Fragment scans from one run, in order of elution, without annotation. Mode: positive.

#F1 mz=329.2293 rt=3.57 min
99.044/8, 105.071/7, 147.120/6, 190.067/6, 232.988/4, 329.228/100

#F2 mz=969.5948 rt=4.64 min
231.034/12, 247.085/31, 269.103/26, 279.124/27, 291.122/15, 297.137/36, 309.136/31, 310.138/19, 327.147/16, 331.157/38, 349.166/100, 350.169/17, 367.179/60, 659.383/20

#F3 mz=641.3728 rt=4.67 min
206.128/4, 207.099/25, 208.105/3, 219.134/3, 235.128/4, 247.129/11, 287.161/20, 315.192/23, 316.194/6, 331.155/5, 333.202/100, 334.205/19, 335.216/4, 349.163/3

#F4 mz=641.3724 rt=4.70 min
195.098/3, 206.127/4, 207.098/37, 208.101/7, 223.128/4, 235.129/3, 238.118/3, 247.129/5, 275.162/3, 287.160/19, 315.192/16, 333.203/100, 334.206/10, 349.170/2

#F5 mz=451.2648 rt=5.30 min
110.112/7, 157.098/8, 172.999/6, 331.221/6, 332.237/4, 391.246/11, 448.228/5, 449.249/33, 451.265/100

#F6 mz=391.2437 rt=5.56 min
219.014/9, 224.059/8, 263.169/7, 267.156/7, 284.259/5, 303.157/9, 318.214/10, 331.219/26, 334.212/8, 389.237/14, 391.243/100

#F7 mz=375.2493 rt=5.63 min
287.119/6, 311.154/5, 373.239/7, 375.249/100

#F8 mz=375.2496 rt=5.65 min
106.075/6, 278.186/6, 333.207/4, 373.235/15, 375.250/100

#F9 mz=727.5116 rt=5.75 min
245.118/10, 253.070/7, 333.206/7, 334.201/12, 339.235/6, 373.232/12, 374.244/7, 375.249/100, 376.252/30, 377.230/27, 378.217/6

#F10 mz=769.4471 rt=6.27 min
272.202/2, 313.144/2, 314.215/4, 336.195/19, 337.200/5, 337.240/2, 375.246/3, 393.253/2, 396.216/100, 396.281/2, 397.219/23, 398.218/6, 399.240/2, 435.306/2

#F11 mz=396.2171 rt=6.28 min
105.068/2, 121.102/1, 125.088/2, 148.074/2, 250.091/2, 256.228/2, 272.203/9, 273.206/3, 314.211/3, 335.251/2, 336.196/14, 337.196/4, 378.299/2, 396.216/100

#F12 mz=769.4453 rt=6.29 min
184.073/1, 272.203/4, 274.199/1, 314.213/8, 336.196/17, 337.198/6, 338.194/2, 375.249/3, 396.216/100, 396.339/1, 397.219/26, 398.217/6, 399.220/2

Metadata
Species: Alcyonacea (coral)
Acquired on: maXis 4G
Study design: Extracts of coral samples and some cyanobacterial collections were profiled by LC-MS/MS for a GNPS molecular networking survey.
Preparation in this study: Extracts analysed on a maXis 4G Q-TOF mass spectrometer.
Run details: material: coral extract; method: maXis 4G, LC-MS/MS
Project: SIO coral
